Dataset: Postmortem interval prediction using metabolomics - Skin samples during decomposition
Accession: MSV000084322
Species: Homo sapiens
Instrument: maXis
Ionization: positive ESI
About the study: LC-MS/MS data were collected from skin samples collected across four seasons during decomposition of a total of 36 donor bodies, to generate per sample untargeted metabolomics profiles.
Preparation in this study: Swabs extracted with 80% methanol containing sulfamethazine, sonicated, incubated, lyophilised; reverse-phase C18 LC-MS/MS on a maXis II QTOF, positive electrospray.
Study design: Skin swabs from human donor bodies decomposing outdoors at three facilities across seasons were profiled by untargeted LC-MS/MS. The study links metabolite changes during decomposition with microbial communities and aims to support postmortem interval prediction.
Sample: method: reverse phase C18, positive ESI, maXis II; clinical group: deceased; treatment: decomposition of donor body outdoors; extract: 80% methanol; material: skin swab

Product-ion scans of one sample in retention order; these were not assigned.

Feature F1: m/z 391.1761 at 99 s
233.079 100; 261.118 12; 201.056 7; 347.187 6; 230.029 6; 208.056 5; 181.092 5; 211.027 5; 212.117 5; 223.201 5; 233.029 5; 248.939 4; 167.019 4; 309.144 4; 149.020 4; 348.109 4

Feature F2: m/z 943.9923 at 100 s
943.997 100; 677.982 13; 713.726 12; 901.969 12; 365.091 10; 314.198 9; 902.010 8; 605.949 8; 335.038 7; 735.091 7; 480.970 7; 687.081 7; 554.936 6; 572.984 6; 408.080 6; 417.088 6; 317.307 5

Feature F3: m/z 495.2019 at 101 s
337.105 100; 365.143 13; 231.067 12; 459.125 11; 400.218 11; 403.027 10; 261.087 9; 283.137 9; 338.093 9; 315.366 8; 297.238 8; 311.050 8; 333.351 8; 273.043 8; 401.183 8; 389.073 7; 233.075 7; 365.099 7; 232.994 7; 448.095 7; 83.057 7; 334.994 6; 437.301 6; 312.097 6; 321.238 6; 261.115 6

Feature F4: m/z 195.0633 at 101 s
195.062 100; 179.105 11; 105.032 6; 97.060 3

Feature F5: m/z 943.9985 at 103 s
944.003 100; 373.903 9; 541.316 9; 237.010 8; 299.138 8; 306.869 8; 339.067 7; 262.111 6; 477.057 6; 624.960 6; 629.073 5; 736.349 5; 525.896 5; 276.019 5; 582.061 5; 632.101 5; 575.252 5; 936.410 4; 637.049 4; 730.747 4; 684.890 4; 285.071 3; 539.011 3

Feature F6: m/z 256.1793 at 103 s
239.145 100; 240.152 26; 99.050 20; 163.069 17; 111.105 16; 197.006 15; 109.106 15; 126.128 14; 218.007 13; 89.065 11; 212.064 11; 233.048 11; 133.088 9; 178.060 9; 97.093 8; 219.196 8; 105.035 8; 239.259 6

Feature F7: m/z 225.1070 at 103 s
209.144 100; 155.032 84; 181.043 76; 183.926 64; 106.024 61

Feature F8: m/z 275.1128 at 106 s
273.058 100; 224.065 49; 130.091 47; 127.078 45; 256.197 43; 166.078 40; 157.066 40; 247.023 38; 105.034 37; 257.132 36; 208.963 34; 163.079 33; 191.038 30; 239.127 30; 213.979 29; 228.150 28; 160.985 27; 269.080 25; 259.097 22; 267.030 21; 217.119 18

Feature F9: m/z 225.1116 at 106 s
225.109 100; 97.022 24; 193.109 22; 167.147 17

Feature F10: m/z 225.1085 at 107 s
191.114 100; 196.073 62; 97.093 53

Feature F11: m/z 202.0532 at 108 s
181.053 100; 125.063 83; 109.063 38

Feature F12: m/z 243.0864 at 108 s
243.090 100; 225.067 60; 193.051 52; 140.053 35; 180.043 32; 155.063 27; 226.075 22; 119.083 20; 165.014 19; 179.061 19; 205.083 18; 107.034 17; 183.064 17; 139.068 17; 203.020 16; 236.097 16; 141.019 14; 197.057 12; 182.049 12; 196.102 11; 181.044 8

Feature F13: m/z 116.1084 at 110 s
116.110 100; 106.982 12

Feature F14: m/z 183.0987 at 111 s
183.101 100; 159.975 57; 137.059 54; 125.063 41; 167.099 30; 165.054 26; 113.949 19; 85.063 18; 95.085 17; 166.097 17; 133.021 16; 160.961 15; 139.078 13; 141.946 9; 142.170 7; 142.120 4

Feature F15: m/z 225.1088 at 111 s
225.107 100; 207.103 10; 105.032 10; 207.137 9; 209.145 6; 210.914 2

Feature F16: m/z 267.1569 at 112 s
95.080 100; 231.128 96; 178.962 90; 125.017 85; 108.088 83; 248.206 81; 211.981 78; 245.046 78; 263.048 65; 249.135 64; 251.019 57

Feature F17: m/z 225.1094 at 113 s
225.110 100; 97.095 13; 182.975 13; 177.058 11; 189.114 10; 178.088 10; 207.126 9; 165.005 9; 207.070 8; 165.074 7; 165.092 7

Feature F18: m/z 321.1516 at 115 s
321.147 100; 303.146 29; 319.110 13; 121.080 12; 189.023 11; 304.147 10; 161.130 10; 162.079 10; 206.950 7; 145.093 7; 201.093 6; 211.139 6; 211.080 5; 178.997 5; 301.183 5; 319.219 4; 169.983 3; 219.060 3; 285.920 3

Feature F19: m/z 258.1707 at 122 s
258.169 100; 212.163 34; 196.128 23; 243.131 13; 213.169 10; 183.077 9; 125.101 9; 242.121 9; 168.132 8; 180.111 7; 243.164 7; 242.170 7; 203.100 7; 219.053 6; 167.068 6; 90.974 6; 240.136 6; 241.115 6; 211.109 6; 221.159 5; 191.105 5; 224.112 5; 129.093 4; 205.122 4; 183.096 4; 198.063 4; 241.152 3; 213.215 3; 179.103 2

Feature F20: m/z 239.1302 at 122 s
163.074 100; 105.034 20; 193.083 12; 239.132 12; 149.098 11; 220.066 11; 94.070 10; 151.060 10; 167.983 10; 224.091 10; 181.052 9; 99.043 9; 197.087 9; 205.127 9; 154.051 9; 222.070 9; 231.003 8; 117.093 8; 235.028 7; 135.121 7; 205.041 7; 236.084 7; 164.052 6; 164.083 6; 233.072 5; 235.089 5; 178.040 5; 194.076 4

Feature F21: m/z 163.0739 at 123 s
163.074 100; 105.033 37

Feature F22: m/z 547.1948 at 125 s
337.106 100; 233.075 19; 338.111 14; 337.032 5

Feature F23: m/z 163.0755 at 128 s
163.072 100; 105.031 21; 95.082 9; 135.079 8; 159.024 5

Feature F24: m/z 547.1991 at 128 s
337.103 100; 338.110 11; 233.074 11; 337.042 8

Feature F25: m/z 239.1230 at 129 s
163.073 100; 105.033 30; 164.086 24; 117.091 22; 181.131 17; 151.070 16; 163.011 16; 221.076 12; 95.088 11; 193.081 11; 236.020 10; 114.036 10; 199.030 9; 221.150 9; 236.045 9; 134.086 9; 211.099 8

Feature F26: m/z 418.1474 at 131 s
303.083 100; 304.090 27; 116.072 13; 181.053 12; 185.080 12; 304.053 11; 303.007 10; 217.078 7; 117.075 6; 183.083 6; 206.097 6; 211.070 6; 261.114 6; 165.057 6; 309.091 6; 322.030 5; 391.086 5; 210.119 5; 149.043 5; 276.083 5; 166.050 4; 165.035 4; 175.112 4; 341.136 4

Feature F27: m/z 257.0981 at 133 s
257.099 100; 239.123 32; 196.096 27; 179.105 26; 209.099 24; 193.122 23; 177.091 20; 240.134 20; 167.038 19; 159.114 17; 182.087 17; 163.078 16; 213.092 16; 241.077 16; 105.035 15; 130.036 15; 235.091 14; 198.151 14; 235.040 14; 75.042 13; 203.093 12; 239.091 12; 240.094 9; 141.849 8; 212.156 8

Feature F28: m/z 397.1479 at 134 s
397.147 100; 209.075 24; 352.191 10; 334.167 8; 235.085 5; 221.078 5; 211.101 5; 353.178 4; 235.051 4; 283.027 4; 100.079 4; 335.186 4; 291.076 4; 214.115 4; 218.076 3; 299.160 3; 267.031 3; 210.084 3; 262.121 3; 325.159 3; 338.174 3; 382.134 3; 123.121 3; 199.091 3; 346.181 3; 380.136 3; 253.093 3; 337.058 3; 167.078 3; 257.051 3; 301.093 3; 384.192 3; 395.189 3; 277.076 3; 285.054 2; 255.118 2

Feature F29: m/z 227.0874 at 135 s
167.064 100; 209.071 64; 149.062 39; 149.048 36; 178.063 29; 195.067 28; 166.068 22; 186.195 22; 127.111 20; 151.118 20; 210.088 19; 191.109 19; 181.081 19; 135.044 17; 191.069 17; 125.066 17; 196.981 17; 163.028 16; 98.972 15; 180.058 15; 179.080 15; 209.117 15; 168.106 14; 186.969 14; 210.140 14; 211.140 14; 105.025 13; 225.008 13; 123.081 13; 212.066 13; 199.100 13; 211.099 12; 163.118 12; 197.080 11; 189.050 11; 209.156 11

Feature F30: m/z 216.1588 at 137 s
216.155 100; 105.033 36; 171.077 19; 126.121 18; 199.104 17; 91.059 16; 151.069 16; 137.062 15; 105.072 14; 198.164 14; 198.139 14; 123.084 13; 198.075 13; 124.077 13; 168.131 13; 179.074 12; 139.071 12; 181.084 12; 176.066 12; 179.057 11; 155.064 11; 199.130 10; 185.058 10; 163.056 9; 179.033 8; 204.970 8; 197.073 7; 180.234 4; 113.126 3

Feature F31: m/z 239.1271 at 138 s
163.075 100; 239.123 65; 105.027 30; 164.085 21; 95.083 18; 117.091 15; 197.047 14; 111.046 13; 161.085 13; 85.101 12; 139.073 12; 99.068 12; 183.103 11; 99.079 11; 141.077 10; 118.075 10; 223.130 9; 123.017 9; 195.063 8; 127.098 8; 190.073 6; 149.036 5; 227.085 5

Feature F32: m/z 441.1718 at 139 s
233.080 100; 441.168 74; 283.041 14; 237.098 12; 259.086 12; 423.153 11; 162.077 10; 153.038 10; 261.022 9; 279.118 9; 333.160 9; 415.111 9; 187.033 8; 282.008 8; 317.047 8; 424.054 8; 251.125 8; 221.014 8; 327.077 8; 149.059 8; 204.039 8; 308.118 8; 308.166 8; 406.944 8; 257.042 8; 280.820 8; 233.026 7; 398.186 7; 156.075 7; 253.104 7; 283.153 7; 399.069 7; 421.350 7; 291.081 7; 405.139 7; 234.090 6

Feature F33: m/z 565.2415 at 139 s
251.123 100; 337.105 38; 365.129 10; 338.107 10; 252.127 10; 261.099 8; 251.031 6; 271.107 6; 303.085 6; 338.072 6; 516.067 6; 269.133 6; 293.105 5; 195.083 5; 354.091 5; 401.082 5; 167.099 5; 273.018 5; 471.069 5; 137.017 4; 293.076 4; 291.034 4; 205.060 4; 279.069 4; 480.101 4

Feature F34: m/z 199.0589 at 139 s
140.046 100; 155.073 59; 181.046 36; 181.154 27; 163.114 25; 105.038 24; 123.036 23; 155.028 23; 173.074 19; 95.054 19; 183.125 19; 125.024 16; 157.077 16; 163.153 16; 137.101 14; 180.115 14; 96.051 11; 163.068 11; 181.095 8

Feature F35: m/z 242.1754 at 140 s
242.175 100; 225.152 8; 223.093 8; 232.024 7; 125.063 6; 165.123 6; 178.976 6; 141.092 6; 178.997 6; 159.108 6; 207.136 6; 144.103 5; 201.095 5; 235.010 5; 183.175 5; 187.068 5; 208.088 5; 127.105 5; 205.103 5; 167.038 5; 179.099 5; 144.986 5; 209.152 4; 207.098 4; 196.128 4; 223.140 4; 224.159 4; 127.049 4; 225.114 3; 233.082 3; 223.225 1

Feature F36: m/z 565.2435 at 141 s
251.124 100; 252.129 15; 337.109 11; 365.137 6; 167.073 4

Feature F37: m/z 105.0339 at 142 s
105.034 100; 95.050 14

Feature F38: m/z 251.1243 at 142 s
251.122 100; 98.062 7; 213.037 6; 211.122 6; 203.056 6; 121.103 5; 204.117 5; 214.086 5; 117.079 5; 175.045 5; 169.119 5; 249.141 5; 171.069 4; 247.019 4; 211.040 4; 217.194 4; 211.057 4; 191.150 4; 197.082 4; 227.064 4; 241.034 4; 129.051 3; 209.160 3; 232.157 3; 236.108 3; 216.123 3; 234.115 3; 209.078 2

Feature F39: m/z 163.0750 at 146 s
163.073 100; 105.032 21; 131.038 6; 139.987 5

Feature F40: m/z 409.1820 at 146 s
407.184 100; 407.146 41; 124.040 35; 407.071 33; 341.247 30; 214.090 28; 203.059 28; 199.029 27; 286.163 27; 217.021 26; 164.115 25; 208.165 25; 183.111 24; 125.055 23; 290.164 23; 245.054 23; 209.068 22; 156.064 22; 350.171 22; 313.219 21; 381.097 21; 267.051 21; 307.177 21; 327.147 19; 199.092 19; 250.073 19; 357.228 19; 234.075 18; 376.163 18; 312.103 16; 339.221 16; 389.130 16; 375.066 16; 234.995 15; 268.086 15; 286.068 15
